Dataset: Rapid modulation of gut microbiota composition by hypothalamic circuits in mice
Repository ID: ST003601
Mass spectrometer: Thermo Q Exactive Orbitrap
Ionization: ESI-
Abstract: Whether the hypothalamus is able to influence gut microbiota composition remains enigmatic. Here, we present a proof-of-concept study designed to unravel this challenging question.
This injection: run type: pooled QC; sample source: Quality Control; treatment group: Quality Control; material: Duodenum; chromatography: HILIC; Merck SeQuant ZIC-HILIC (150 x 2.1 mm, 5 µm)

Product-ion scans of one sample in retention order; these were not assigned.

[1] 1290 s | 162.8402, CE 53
{"peak_mz": [162.8405, 61.9883, 91.9904, 50.5291, 58.7906, 105.7692, 98.6865, 54.7722, 52.8625, 53.0911],
 "ab": [100, 14, 5, 3, 3, 3, 3, 3, 3, 3]}

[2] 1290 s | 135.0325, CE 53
{"peak_mz": [92.0261, 135.0326, 65.0145, 89.0254, 91.9918, 66.0099],
 "ab": [100, 53, 46, 34, 15, 15]}

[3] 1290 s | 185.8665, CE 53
{"peak_mz": [61.9885, 139.8746, 157.8848, 57.9757, 64.9064, 159.8314, 54.9419],
 "ab": [100, 75, 35, 24, 12, 11, 10]}

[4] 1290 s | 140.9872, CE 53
{"peak_mz": [91.9928, 95.7516, 105.6078, 139.1259, 86.2585, 51.1905],
 "ab": [100, 82, 80, 73, 63, 60]}

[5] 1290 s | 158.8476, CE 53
{"peak_mz": [158.8479, 91.9927, 61.5124, 118.8205, 90.7219, 65.9183, 65.8746, 64.1724, 84.3609],
 "ab": [100, 76, 40, 40, 38, 37, 36, 34, 31]}

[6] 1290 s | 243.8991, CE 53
{"peak_mz": [61.9884, 91.9924, 160.8576, 76.9007, 128.8610],
 "ab": [100, 22, 14, 14, 13]}

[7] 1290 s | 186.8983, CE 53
{"peak_mz": [61.9883, 122.8958, 101.0551, 68.9663, 52.0573],
 "ab": [100, 35, 9, 8, 7]}

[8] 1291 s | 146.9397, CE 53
{"peak_mz": [61.9883],
 "ab": [100]}

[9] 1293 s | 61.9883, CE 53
{"peak_mz": [61.9883],
 "ab": [100]}

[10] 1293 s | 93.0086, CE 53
{"peak_mz": [93.0107, 65.0143, 90.9309],
 "ab": [100, 96, 90]}

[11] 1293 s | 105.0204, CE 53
{"peak_mz": [59.0138, 86.0573, 105.0199, 76.8687, 65.5453],
 "ab": [100, 10, 10, 9, 8]}

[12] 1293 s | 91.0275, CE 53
{"peak_mz": [86.7201, 85.1953, 77.1161, 56.1627, 56.1593, 59.1563],
 "ab": [100, 98, 91, 88, 86, 82]}

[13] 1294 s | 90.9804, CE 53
{"peak_mz": [60.9837, 51.3155, 60.2809, 51.2475],
 "ab": [100, 90, 88, 83]}

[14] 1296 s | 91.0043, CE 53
{"peak_mz": [64.2779, 71.0842, 86.7251, 65.2733, 82.3617, 53.1672],
 "ab": [100, 81, 77, 75, 73, 62]}

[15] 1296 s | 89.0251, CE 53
{"peak_mz": [89.0251, 71.0140, 55.1145, 81.9337],
 "ab": [100, 2, 2, 2]}

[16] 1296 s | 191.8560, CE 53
{"peak_mz": [61.9883, 145.8633, 163.8736, 91.9899, 64.8929, 56.0648],
 "ab": [100, 34, 22, 10, 4, 4]}

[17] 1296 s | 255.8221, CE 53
{"peak_mz": [91.9902, 184.8770, 138.1782, 87.0306, 61.9885, 82.9907, 61.9600],
 "ab": [100, 38, 37, 33, 33, 33, 32]}

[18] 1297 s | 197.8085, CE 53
{"peak_mz": [61.9883, 173.1998, 91.9925, 154.9927],
 "ab": [100, 9, 9, 9]}

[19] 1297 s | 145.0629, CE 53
{"peak_mz": [91.9911, 101.0726, 51.5018, 82.8598, 55.8365],
 "ab": [100, 56, 52, 49, 47]}

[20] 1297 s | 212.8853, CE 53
{"peak_mz": [120.9002, 61.9882, 184.9025, 155.0043, 91.9908, 74.0595, 69.0045],
 "ab": [100, 89, 20, 19, 18, 17, 15]}

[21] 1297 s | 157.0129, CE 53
{"peak_mz": [89.0250, 50.0263, 88.0470, 79.9370],
 "ab": [100, 25, 24, 23]}

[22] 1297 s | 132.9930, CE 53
{"peak_mz": [68.9958, 115.0054, 85.9941],
 "ab": [100, 22, 15]}

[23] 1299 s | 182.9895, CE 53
{"peak_mz": [68.9958, 112.9870],
 "ab": [100, 25]}

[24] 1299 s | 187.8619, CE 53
{"peak_mz": [61.9883, 141.8694, 159.8800, 187.8619],
 "ab": [100, 66, 41, 6]}

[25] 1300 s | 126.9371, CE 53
{"peak_mz": [82.9466, 91.9906, 81.0426, 119.0344],
 "ab": [100, 13, 12, 11]}

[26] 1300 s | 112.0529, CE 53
{"peak_mz": [112.0530, 85.8674, 95.0889, 53.0617, 67.9784],
 "ab": [100, 6, 6, 5, 5]}

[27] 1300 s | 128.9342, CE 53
{"peak_mz": [84.9437, 86.7236, 89.1258, 84.5678, 55.6211, 51.0731],
 "ab": [100, 15, 14, 13, 13, 11]}

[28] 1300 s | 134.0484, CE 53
{"peak_mz": [134.0486, 107.0375, 92.0260, 91.9919, 92.1008],
 "ab": [100, 52, 44, 26, 19]}

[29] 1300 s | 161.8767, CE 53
{"peak_mz": [161.8768, 143.8665, 66.0339, 91.9934, 62.9453],
 "ab": [100, 81, 21, 21, 18]}

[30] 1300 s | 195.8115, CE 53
{"peak_mz": [61.9883, 160.8431, 135.1637, 83.0310, 61.0681, 67.0319],
 "ab": [100, 85, 69, 63, 63, 58]}

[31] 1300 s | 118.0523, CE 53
{"peak_mz": [74.0250, 104.2632, 112.5706, 75.7988, 52.0785, 51.1975, 55.8303, 51.4390, 53.1024, 50.5296],
 "ab": [100, 37, 36, 35, 33, 33, 32, 32, 31, 26]}

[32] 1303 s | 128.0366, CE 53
{"peak_mz": [128.0367, 91.9929, 91.4741, 53.1144, 59.8768],
 "ab": [100, 10, 8, 8, 7]}

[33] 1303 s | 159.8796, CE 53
{"peak_mz": [61.9883, 141.8692, 159.8800, 61.9854, 91.9915, 100.9581],
 "ab": [100, 84, 61, 21, 21, 17]}

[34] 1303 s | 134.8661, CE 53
{"peak_mz": [92.0260, 134.8666, 65.0145, 89.0250, 66.0098, 104.0305, 60.0548],
 "ab": [100, 93, 77, 45, 26, 10, 10]}

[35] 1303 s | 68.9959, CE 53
{"peak_mz": [53.4538],
 "ab": [100]}

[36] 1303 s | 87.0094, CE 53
{"peak_mz": [81.6993, 76.0802, 70.4667, 52.7151],
 "ab": [100, 96, 85, 84]}

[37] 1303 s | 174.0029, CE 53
{"peak_mz": [61.9883, 84.1815, 91.9935, 99.8134, 72.7021, 65.4529, 53.3577, 71.6595, 53.1305],
 "ab": [100, 8, 7, 7, 7, 6, 5, 5, 5]}

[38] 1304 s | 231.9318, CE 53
{"peak_mz": [61.9883, 91.9917, 99.9273, 53.9409, 61.0017],
 "ab": [100, 34, 20, 16, 15]}

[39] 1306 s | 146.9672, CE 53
{"peak_mz": [61.9883],
 "ab": [100]}

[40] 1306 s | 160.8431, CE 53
{"peak_mz": [160.8435, 77.8001, 95.5686, 132.7760, 78.8402, 68.6384, 66.0685],
 "ab": [100, 3, 3, 3, 3, 3, 3]}

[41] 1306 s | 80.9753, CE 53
{"peak_mz": [71.1259, 71.8418, 68.2576, 55.8330, 50.6523, 69.0644, 69.8844],
 "ab": [100, 95, 92, 92, 81, 80, 78]}

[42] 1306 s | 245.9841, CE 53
{"peak_mz": [61.9884, 243.9487, 172.1019, 62.4231, 214.4650, 55.5763],
 "ab": [100, 2, 2, 2, 2, 2]}

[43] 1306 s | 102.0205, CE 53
{"peak_mz": [91.9903, 86.7325, 53.2757],
 "ab": [100, 99, 79]}

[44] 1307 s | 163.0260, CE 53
{"peak_mz": [61.9883, 91.9907, 64.0680],
 "ab": [100, 34, 18]}

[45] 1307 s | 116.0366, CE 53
{"peak_mz": [91.9909, 72.6609, 73.7842, 61.7636, 51.8931, 64.1455, 59.2890, 55.1514],
 "ab": [100, 77, 70, 69, 68, 66, 65, 62]}

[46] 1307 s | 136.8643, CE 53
{"peak_mz": [136.8644, 74.6510, 118.8096, 108.2376, 99.3256, 79.6505, 81.6481],
 "ab": [100, 35, 35, 35, 34, 33, 32]}

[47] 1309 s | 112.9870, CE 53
{"peak_mz": [68.9958, 112.9868, 91.9915],
 "ab": [100, 4, 2]}

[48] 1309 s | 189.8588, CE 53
{"peak_mz": [61.9883, 143.8664, 161.8770, 189.8590],
 "ab": [100, 67, 42, 7]}

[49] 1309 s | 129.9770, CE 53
{"peak_mz": [61.9883, 91.9910, 82.8847, 95.4085, 57.3323],
 "ab": [100, 4, 2, 2, 2]}

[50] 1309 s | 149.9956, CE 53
{"peak_mz": [91.9909, 81.8389, 65.4181, 85.2230, 72.9241, 55.2350],
 "ab": [100, 83, 77, 74, 70, 64]}

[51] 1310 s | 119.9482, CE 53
{"peak_mz": [61.9883, 69.6151],
 "ab": [100, 4]}

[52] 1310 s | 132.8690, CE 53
{"peak_mz": [132.8694, 68.9959, 91.9894, 115.0052, 103.9400],
 "ab": [100, 66, 31, 26, 19]}

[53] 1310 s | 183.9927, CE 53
{"peak_mz": [68.9958, 69.9992, 57.9758, 113.9906, 112.9876, 117.0191, 68.9990],
 "ab": [100, 61, 36, 27, 20, 13, 13]}

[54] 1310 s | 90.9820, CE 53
{"peak_mz": [69.4904, 70.5509],
 "ab": [100, 99]}

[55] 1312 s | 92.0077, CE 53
{"peak_mz": [74.9643, 79.2677, 78.5354, 70.1870, 88.6464, 51.2456],
 "ab": [100, 95, 91, 87, 84, 74]}

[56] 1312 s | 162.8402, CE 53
{"peak_mz": [162.8404, 61.9884, 91.9911, 52.0085],
 "ab": [100, 15, 5, 3]}

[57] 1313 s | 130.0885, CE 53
{"peak_mz": [61.9883, 130.0888, 75.0423, 64.0657],
 "ab": [100, 10, 3, 3]}

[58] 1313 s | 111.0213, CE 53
{"peak_mz": [111.0215, 91.9904, 78.9594, 78.0589],
 "ab": [100, 29, 22, 15]}

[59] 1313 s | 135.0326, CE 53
{"peak_mz": [92.0262, 135.0325, 65.0146, 89.0253, 66.0101, 91.9902, 133.0182, 78.9595, 51.0711, 55.8927],
 "ab": [100, 79, 52, 38, 17, 11, 9, 7, 6, 6]}

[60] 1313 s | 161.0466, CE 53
{"peak_mz": [91.9926, 73.0295, 156.8387, 85.9888, 94.9311],
 "ab": [100, 88, 76, 63, 63]}

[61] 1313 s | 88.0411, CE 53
{"peak_mz": [88.0411, 75.0033, 74.5117, 70.4816, 50.7184, 74.2298, 52.6067, 67.3738, 59.7056, 61.7805],
 "ab": [100, 84, 80, 76, 70, 68, 65, 62, 61, 60]}

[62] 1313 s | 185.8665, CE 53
{"peak_mz": [61.9884, 139.8742, 157.8850, 57.9759, 91.9902, 151.8859, 61.0709, 77.1008],
 "ab": [100, 64, 36, 22, 17, 10, 9, 8]}

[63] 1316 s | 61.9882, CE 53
{"peak_mz": [61.9884],
 "ab": [100]}
